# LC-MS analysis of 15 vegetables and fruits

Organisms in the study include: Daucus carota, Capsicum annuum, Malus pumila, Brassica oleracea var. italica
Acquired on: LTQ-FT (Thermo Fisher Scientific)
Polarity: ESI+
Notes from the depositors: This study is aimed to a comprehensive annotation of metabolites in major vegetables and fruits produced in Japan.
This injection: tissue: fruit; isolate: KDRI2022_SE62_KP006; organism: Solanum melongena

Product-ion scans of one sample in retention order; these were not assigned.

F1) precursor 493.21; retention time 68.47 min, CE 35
301.08;62%
302.18;100%
330.34;3%
337.27;3%
338.78;3%
353.24;16%
402.37;4%
415.19;3%
433.27;31%
435.24;5%
475.63;13%
476.28;37%
477.48;3%
485.33;3%

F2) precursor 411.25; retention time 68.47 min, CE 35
209.14;7%
269.12;8%
278.23;6%
290.25;47%
291.33;29%
294.07;7%
317.32;13%
352.96;7%
363.26;6%
365.15;10%
369.07;6%
392.67;16%
393.30;100%
394.32;12%

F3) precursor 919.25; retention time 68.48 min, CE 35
303.03;74%
465.04;24%
757.06;100%
779.32;2%
900.62;5%
901.39;4%

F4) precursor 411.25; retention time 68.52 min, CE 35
213.20;9%
237.26;5%
290.21;37%
291.36;14%
304.95;10%
317.23;26%
323.25;9%
325.32;8%
349.23;6%
365.31;11%
370.07;5%
375.60;18%
392.17;10%
393.27;100%

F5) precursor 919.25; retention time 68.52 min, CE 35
303.01;70%
465.14;24%
755.75;2%
757.01;100%
900.77;8%
901.65;3%

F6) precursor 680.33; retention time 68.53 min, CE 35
308.79;14%
333.20;52%
353.29;16%
362.25;12%
435.43;13%
452.76;28%
471.01;32%
516.05;16%
593.60;18%
606.11;13%
627.37;36%
644.61;28%
661.39;15%
662.73;100%

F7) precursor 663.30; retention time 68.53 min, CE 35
434.79;19%
455.22;85%
472.11;43%
473.22;47%
485.30;49%
508.46;22%
514.45;25%
621.38;28%
629.21;84%
630.29;28%
646.25;42%
647.39;100%
655.25;35%
656.01;43%

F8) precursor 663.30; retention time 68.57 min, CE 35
251.06;15%
333.39;24%
403.33;12%
419.26;14%
453.33;31%
472.93;33%
485.39;32%
523.32;23%
548.44;15%
595.40;13%
625.78;23%
630.43;14%
646.67;88%
647.43;100%

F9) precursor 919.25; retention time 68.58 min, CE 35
303.01;71%
465.06;24%
757.08;100%
900.42;4%

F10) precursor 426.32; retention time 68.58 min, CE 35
268.19;4%
277.29;3%
295.22;2%
311.09;3%
314.20;2%
380.34;100%
408.33;22%

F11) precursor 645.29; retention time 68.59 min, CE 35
337.01;7%
435.24;44%
447.28;6%
453.13;60%
473.37;6%
513.32;7%
547.33;9%
599.44;17%
608.79;7%
609.40;17%
610.36;10%
626.59;19%
627.23;100%
628.38;10%

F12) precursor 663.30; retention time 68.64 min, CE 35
291.16;8%
337.30;9%
435.16;12%
439.41;9%
453.18;100%
470.97;48%
607.13;6%
614.25;6%
616.37;8%
626.23;9%
627.31;20%
632.11;7%
644.69;26%
645.34;72%

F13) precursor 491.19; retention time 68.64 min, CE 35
163.01;7%
183.99;12%
185.01;6%
233.27;8%
256.92;8%
299.17;100%
311.35;6%
414.97;7%
437.22;8%
445.35;12%
467.95;6%
472.37;24%
473.42;30%
474.37;6%

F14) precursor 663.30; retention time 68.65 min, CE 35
293.00;14%
405.27;16%
445.34;15%
454.36;40%
455.18;50%
473.35;47%
485.26;29%
503.05;23%
618.47;16%
626.29;19%
629.35;39%
646.43;39%
647.29;100%
648.26;17%

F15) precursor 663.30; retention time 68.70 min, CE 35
291.27;6%
337.21;11%
391.46;6%
417.32;6%
428.46;5%
435.12;14%
453.11;100%
470.56;11%
471.17;56%
626.80;11%
627.41;31%
631.17;8%
645.10;93%
649.42;6%

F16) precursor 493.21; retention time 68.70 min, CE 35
301.05;100%
475.28;7%

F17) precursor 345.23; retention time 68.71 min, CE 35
154.92;6%
155.89;3%
227.10;5%
248.98;3%
271.05;5%
291.21;2%
309.10;40%
317.04;4%
325.19;4%
327.02;100%
328.00;5%
336.22;2%

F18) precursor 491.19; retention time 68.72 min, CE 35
196.81;7%
257.13;32%
299.01;81%
326.94;8%
347.59;7%
374.84;7%
411.08;7%
413.72;8%
437.40;12%
445.20;13%
447.41;11%
472.50;28%
473.33;100%
476.16;9%

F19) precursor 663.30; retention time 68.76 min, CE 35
291.17;13%
337.25;9%
370.13;5%
435.25;19%
444.17;4%
453.19;100%
470.99;64%
498.41;6%
519.26;6%
609.29;4%
619.44;6%
627.11;24%
644.46;15%
645.12;91%

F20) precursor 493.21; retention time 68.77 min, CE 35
301.13;100%
475.26;3%

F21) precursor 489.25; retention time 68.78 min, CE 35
209.10;6%
317.06;9%
337.29;18%
351.30;7%
391.36;10%
401.22;10%
424.20;6%
427.35;12%
433.74;10%
442.27;17%
443.06;10%
462.51;7%
466.22;39%
471.21;100%

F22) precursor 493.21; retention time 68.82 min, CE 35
162.89;2%
257.06;3%
301.15;100%
475.38;5%

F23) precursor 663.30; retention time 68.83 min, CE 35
239.27;11%
347.41;10%
398.61;12%
448.19;12%
464.55;16%
472.15;33%
535.44;27%
569.21;14%
582.61;27%
587.54;10%
610.52;26%
632.80;10%
646.27;100%
647.01;21%

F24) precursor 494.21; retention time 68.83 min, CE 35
301.12;36%
302.18;100%
353.27;3%
375.31;2%
405.25;4%
434.97;7%
439.15;2%
467.46;4%
476.01;15%

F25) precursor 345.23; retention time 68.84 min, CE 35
108.93;5%
154.99;17%
156.02;9%
172.87;3%
227.03;6%
246.98;4%
249.04;2%
271.13;4%
281.16;2%
291.46;3%
309.16;32%
310.23;3%
326.11;15%
327.21;100%

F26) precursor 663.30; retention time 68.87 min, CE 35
234.03;19%
275.17;20%
281.30;17%
292.54;15%
336.17;19%
448.21;29%
466.23;14%
476.53;23%
492.56;34%
567.62;17%
607.26;39%
628.29;41%
645.85;100%
646.51;99%

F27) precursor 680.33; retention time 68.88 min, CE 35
333.20;11%
351.13;18%
352.27;11%
384.54;5%
452.97;18%
471.05;16%
482.32;5%
627.06;6%
643.47;22%
644.44;21%
645.08;8%
661.37;90%
662.08;11%
662.74;100%

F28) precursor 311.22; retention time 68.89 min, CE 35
176.96;4%
177.99;7%
196.11;5%
276.21;8%
294.15;100%

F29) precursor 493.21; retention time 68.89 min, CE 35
163.02;3%
264.63;2%
301.14;41%
302.19;100%
353.14;5%
405.27;4%
434.38;2%
435.37;10%
449.40;4%
458.29;2%
475.38;5%
476.37;10%
477.58;3%

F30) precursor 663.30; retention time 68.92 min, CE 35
261.22;11%
286.46;15%
324.12;12%
382.40;10%
453.77;13%
454.60;11%
484.19;10%
521.30;11%
592.49;11%
600.01;10%
620.49;10%
628.49;14%
645.88;100%
646.65;58%

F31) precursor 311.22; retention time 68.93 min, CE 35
154.92;2%
155.88;3%
177.07;6%
178.12;11%
195.04;3%
196.06;5%
276.23;9%
294.19;100%

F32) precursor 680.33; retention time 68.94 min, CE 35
333.15;26%
334.34;9%
351.13;14%
453.32;17%
454.14;9%
471.42;16%
503.89;12%
552.28;8%
629.99;8%
643.37;40%
644.49;51%
661.39;100%
662.42;86%
663.12;33%

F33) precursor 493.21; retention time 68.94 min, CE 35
162.91;4%
163.91;4%
236.10;4%
301.09;60%
302.08;100%
353.17;4%
405.22;5%
412.44;3%
435.10;8%
456.26;3%
462.46;3%
467.51;4%
475.43;4%
476.16;15%

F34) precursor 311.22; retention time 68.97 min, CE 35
154.95;2%
177.01;7%
178.11;9%
195.03;3%
196.03;4%
276.24;12%
294.17;100%

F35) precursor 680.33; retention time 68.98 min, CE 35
291.11;5%
333.20;17%
351.21;14%
453.17;22%
471.05;16%
515.56;8%
599.68;6%
627.05;5%
643.36;33%
644.30;19%
644.94;9%
661.26;86%
662.35;100%
663.08;18%

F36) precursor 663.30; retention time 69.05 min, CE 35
293.04;35%
347.21;16%
354.52;12%
399.42;18%
453.34;18%
454.30;16%
472.13;14%
511.11;21%
539.43;19%
605.23;17%
611.47;22%
629.28;21%
646.87;100%
647.57;71%

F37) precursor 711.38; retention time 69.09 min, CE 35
346.19;2%
347.12;16%
364.19;5%
365.15;36%
382.00;7%
383.14;38%
508.17;6%
656.21;10%
657.42;5%
674.33;58%
675.27;44%
692.37;68%
693.19;100%

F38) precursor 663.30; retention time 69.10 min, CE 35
275.03;38%
337.20;56%
383.08;40%
417.37;29%
437.17;36%
454.17;30%
455.13;66%
473.00;60%
551.51;31%
600.70;36%
627.60;30%
629.05;47%
646.43;62%
647.42;100%

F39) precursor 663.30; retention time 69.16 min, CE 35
337.16;17%
416.41;6%
417.21;5%
435.30;8%
453.14;87%
465.17;9%
471.10;37%
483.14;8%
491.25;6%
607.23;9%
626.81;22%
627.42;14%
644.30;20%
645.20;100%

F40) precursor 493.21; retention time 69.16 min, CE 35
163.03;4%
301.12;100%

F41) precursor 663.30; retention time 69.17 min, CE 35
293.34;14%
351.46;10%
355.38;18%
369.51;12%
453.98;35%
454.77;17%
455.43;12%
473.06;13%
569.84;12%
628.28;16%
630.31;12%
644.16;16%
646.31;22%
647.27;100%

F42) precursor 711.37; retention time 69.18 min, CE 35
346.43;2%
347.16;16%
364.28;5%
365.15;32%
382.10;10%
383.11;36%
508.10;4%
536.21;2%
656.22;9%
657.34;4%
674.33;51%
675.25;50%
692.22;45%
693.26;100%

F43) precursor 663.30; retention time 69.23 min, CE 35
291.19;8%
337.33;7%
435.23;9%
453.18;55%
470.96;24%
483.24;10%
534.89;5%
538.27;5%
567.52;5%
607.63;10%
627.13;28%
633.42;4%
644.53;20%
645.37;100%

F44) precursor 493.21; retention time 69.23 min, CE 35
301.07;100%
475.37;3%

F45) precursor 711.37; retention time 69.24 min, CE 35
346.57;3%
347.17;13%
364.31;4%
365.14;31%
382.35;10%
383.08;30%
508.23;3%
536.21;4%
656.16;6%
657.35;6%
674.28;36%
675.36;43%
692.31;52%
693.22;100%

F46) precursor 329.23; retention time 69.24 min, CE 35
188.27;10%
216.34;11%
243.92;6%
252.79;5%
259.17;6%
267.40;5%
269.95;9%
284.64;14%
286.39;5%
294.30;4%
303.44;4%
312.20;100%
313.31;44%
321.32;4%

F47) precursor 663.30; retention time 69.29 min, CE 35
291.35;7%
435.35;21%
447.43;7%
453.16;100%
471.00;28%
499.35;7%
587.85;10%
603.40;10%
626.47;7%
627.27;26%
630.24;11%
632.36;7%
644.57;64%
645.42;60%

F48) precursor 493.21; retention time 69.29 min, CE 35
163.00;2%
301.13;100%
475.02;3%

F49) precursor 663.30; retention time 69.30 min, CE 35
278.32;28%
315.13;21%
316.52;18%
454.34;22%
535.02;26%
563.73;26%
597.34;29%
610.46;20%
620.36;26%
628.17;48%
639.77;45%
645.10;56%
646.21;100%
647.37;28%

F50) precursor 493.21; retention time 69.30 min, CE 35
162.83;2%
301.07;48%
302.10;100%
353.31;4%
433.26;6%
475.17;4%
476.31;34%
485.31;2%

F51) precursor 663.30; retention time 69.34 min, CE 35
338.22;20%
421.96;11%
453.24;17%
454.30;13%
490.51;9%
496.49;10%
520.45;9%
603.74;16%
622.88;10%
628.15;32%
632.74;15%
645.47;29%
646.21;100%
647.40;16%

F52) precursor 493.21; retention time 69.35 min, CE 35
163.05;4%
301.11;43%
302.11;100%
353.28;3%
433.21;2%
475.27;2%
476.33;28%

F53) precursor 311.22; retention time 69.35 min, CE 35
154.94;2%
156.00;3%
177.06;4%
178.03;8%
196.09;4%
266.24;5%
276.23;9%
294.18;100%

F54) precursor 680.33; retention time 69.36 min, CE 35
254.29;12%
351.12;29%
453.23;19%
470.94;16%
516.11;16%
555.28;10%
594.68;11%
600.27;19%
627.20;10%
634.33;13%
643.46;40%
644.49;32%
661.46;78%
662.63;100%

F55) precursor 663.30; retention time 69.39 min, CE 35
292.03;11%
385.35;11%
454.17;15%
484.56;12%
543.31;16%
548.21;10%
552.53;15%
559.74;12%
568.01;20%
607.15;19%
618.19;13%
629.24;14%
645.65;81%
646.42;100%

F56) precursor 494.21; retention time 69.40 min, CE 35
163.06;2%
163.77;2%
301.05;43%
302.07;100%
353.19;5%
433.22;4%
475.57;3%
476.31;43%

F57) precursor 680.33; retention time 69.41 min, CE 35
295.34;8%
351.28;11%
367.18;14%
425.21;8%
452.67;18%
453.45;11%
471.20;14%
564.14;8%
578.57;10%
620.82;18%
644.56;51%
648.58;10%
661.51;75%
662.53;100%

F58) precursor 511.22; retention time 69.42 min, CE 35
301.16;100%
319.07;75%
336.31;4%
337.16;5%
339.39;3%
379.20;4%
384.10;3%
437.19;5%
466.10;3%
483.47;3%
492.29;7%
493.15;23%
493.86;5%
502.10;4%

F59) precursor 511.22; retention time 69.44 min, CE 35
251.04;7%
281.05;5%
301.12;100%
302.44;4%
319.01;90%
349.19;5%
415.34;4%
426.21;3%
464.67;4%
475.38;4%
479.30;4%
491.18;2%
493.05;30%
501.80;5%

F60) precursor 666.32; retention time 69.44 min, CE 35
230.21;19%
269.20;17%
290.55;19%
353.21;14%
362.20;24%
454.36;21%
469.39;18%
554.17;23%
579.94;22%
600.21;18%
630.40;26%
631.25;14%
647.61;42%
648.39;100%

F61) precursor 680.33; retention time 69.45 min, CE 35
309.24;18%
367.17;13%
369.09;10%
432.73;13%
453.12;20%
471.09;42%
518.73;12%
548.32;12%
602.70;15%
643.54;13%
644.65;74%
645.55;13%
661.53;93%
662.55;100%

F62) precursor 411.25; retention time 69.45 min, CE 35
253.39;10%
276.20;8%
277.15;25%
283.17;5%
290.42;16%
291.76;5%
313.26;14%
323.23;22%
325.38;6%
353.39;10%
365.19;11%
375.38;14%
393.10;100%
393.86;16%

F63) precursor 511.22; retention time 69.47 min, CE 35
147.12;3%
301.04;100%
319.05;82%
320.35;3%
322.98;3%
350.26;4%
380.69;4%
421.23;4%
425.35;3%
451.43;6%
475.28;5%
492.55;11%
493.30;20%
494.18;5%

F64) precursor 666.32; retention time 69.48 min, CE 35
202.78;33%
405.16;31%
453.29;28%
456.22;100%
474.14;29%
478.34;47%
488.76;31%
510.80;38%
561.43;43%
573.87;33%
592.05;46%
647.47;72%
648.31;81%
649.44;29%

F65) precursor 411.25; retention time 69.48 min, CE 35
277.24;20%
282.69;7%
290.28;10%
291.32;7%
295.37;6%
313.31;9%
317.17;12%
323.32;11%
351.28;6%
365.48;9%
375.32;17%
393.13;100%
394.15;9%
401.70;7%

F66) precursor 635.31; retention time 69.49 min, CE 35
275.26;3%
283.13;6%
293.22;20%
311.20;3%
419.12;7%
437.19;27%
445.08;4%
455.22;100%
473.16;15%
581.27;2%
599.28;5%
617.21;10%

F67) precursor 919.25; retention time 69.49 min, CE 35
303.10;64%
465.02;18%
757.09;100%
900.67;4%

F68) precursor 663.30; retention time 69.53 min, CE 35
273.01;16%
338.39;19%
419.08;25%
437.18;84%
455.19;59%
473.20;68%
505.28;15%
516.93;19%
587.46;24%
608.46;36%
628.25;21%
629.31;40%
646.51;71%
647.42;100%

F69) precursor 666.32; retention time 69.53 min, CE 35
211.15;28%
323.45;37%
371.13;28%
378.39;27%
438.33;47%
474.23;67%
515.09;28%
564.19;27%
590.57;27%
602.21;52%
630.06;46%
642.98;47%
647.49;90%
648.36;100%

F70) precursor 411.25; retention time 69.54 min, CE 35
267.24;9%
276.09;24%
277.19;25%
281.08;11%
282.98;9%
295.24;13%
312.37;11%
313.23;11%
317.37;10%
323.27;11%
351.09;7%
375.21;15%
393.09;100%
402.41;9%

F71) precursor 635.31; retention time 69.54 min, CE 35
275.25;2%
283.08;6%
293.19;17%
311.26;2%
419.27;7%
437.32;27%
445.14;4%
455.17;100%
473.19;13%
581.23;3%
599.17;6%
617.15;12%

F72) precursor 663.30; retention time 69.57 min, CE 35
283.12;39%
291.07;20%
337.25;24%
378.61;20%
437.19;46%
455.15;76%
473.07;100%
543.18;20%
552.23;33%
608.34;20%
629.21;37%
637.65;20%
646.54;66%
647.36;82%

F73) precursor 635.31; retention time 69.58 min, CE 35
275.29;3%
283.10;5%
293.23;21%
311.01;3%
419.35;8%
437.21;38%
445.19;4%
455.17;100%
473.13;15%
581.25;3%
599.29;3%
617.21;8%

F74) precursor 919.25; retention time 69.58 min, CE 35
303.05;67%
465.12;20%
757.09;100%
900.46;5%
901.49;2%

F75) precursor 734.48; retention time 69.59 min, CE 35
293.34;25%
330.32;26%
475.28;33%
533.31;26%
596.19;32%
635.35;24%
636.87;27%
638.01;24%
652.98;41%
677.25;26%
688.69;47%
690.30;39%
698.12;54%
716.15;100%

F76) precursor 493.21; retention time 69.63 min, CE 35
301.16;100%
475.31;4%

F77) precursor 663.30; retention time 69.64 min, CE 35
320.71;11%
337.32;36%
435.16;19%
453.43;15%
471.27;16%
473.08;16%
589.44;12%
609.41;12%
627.05;25%
644.34;50%
645.05;100%
645.75;17%
646.77;19%
653.48;11%

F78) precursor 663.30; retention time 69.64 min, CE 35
293.30;45%
437.10;67%
451.28;34%
455.30;99%
465.27;35%
473.20;69%
507.62;33%
510.35;26%
532.95;23%
552.46;60%
618.67;32%
629.07;43%
646.43;100%
647.13;60%

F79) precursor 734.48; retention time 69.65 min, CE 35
263.08;27%
293.27;50%
338.15;35%
423.46;26%
511.75;29%
591.30;29%
644.53;27%
646.33;35%
652.84;31%
699.20;32%
715.61;80%
716.36;100%
717.69;52%
718.84;53%

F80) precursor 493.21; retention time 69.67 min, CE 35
162.99;3%
301.09;100%
475.28;4%

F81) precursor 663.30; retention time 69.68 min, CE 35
337.38;17%
425.20;7%
453.22;28%
495.59;15%
527.40;8%
549.77;7%
607.25;7%
609.19;7%
617.39;11%
619.80;7%
627.16;38%
640.52;11%
644.41;36%
645.33;100%

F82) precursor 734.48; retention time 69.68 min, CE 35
292.95;19%
314.14;19%
442.42;32%
487.98;56%
619.63;22%
672.35;29%
673.44;16%
689.42;18%
691.23;16%
698.51;49%
699.28;34%
715.28;21%
715.93;21%
716.57;100%

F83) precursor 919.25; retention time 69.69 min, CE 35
303.05;64%
465.09;22%
756.47;9%
757.18;100%
900.64;3%

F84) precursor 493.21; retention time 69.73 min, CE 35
163.05;2%
301.11;100%
475.38;3%

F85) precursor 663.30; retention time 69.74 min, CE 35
291.04;9%
337.26;11%
453.18;28%
471.21;12%
551.32;12%
582.10;15%
604.54;11%
607.45;7%
626.22;11%
627.19;9%
634.30;11%
635.98;7%
644.49;16%
645.27;100%

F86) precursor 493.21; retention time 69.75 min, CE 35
162.94;5%
301.08;42%
302.13;100%
353.15;9%
435.23;4%
475.77;5%
476.42;6%
477.17;2%

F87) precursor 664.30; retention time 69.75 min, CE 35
280.97;7%
299.14;9%
338.98;9%
383.17;15%
449.33;8%
606.77;20%
615.23;10%
628.45;17%
632.56;13%
636.43;13%
645.43;20%
646.22;100%
647.12;15%
655.04;16%

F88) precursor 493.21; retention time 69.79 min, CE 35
163.99;2%
301.10;49%
302.15;100%
333.22;2%
353.16;14%
358.28;4%
375.17;3%
405.22;3%
433.34;4%
435.41;3%
475.40;2%
476.33;8%
477.35;3%

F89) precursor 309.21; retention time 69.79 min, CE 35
273.12;4%
291.14;100%

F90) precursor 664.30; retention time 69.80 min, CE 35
199.95;13%
294.00;8%
338.40;19%
400.84;9%
454.04;17%
476.08;8%
482.87;10%
568.89;7%
591.53;12%
615.55;9%
628.13;21%
629.26;17%
646.19;100%
655.05;10%

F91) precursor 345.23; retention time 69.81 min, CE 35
209.14;5%
213.12;4%
226.99;3%
248.98;2%
276.41;3%
289.09;3%
291.19;5%
299.25;2%
309.19;58%
325.02;4%
326.46;22%
327.27;100%
328.29;4%
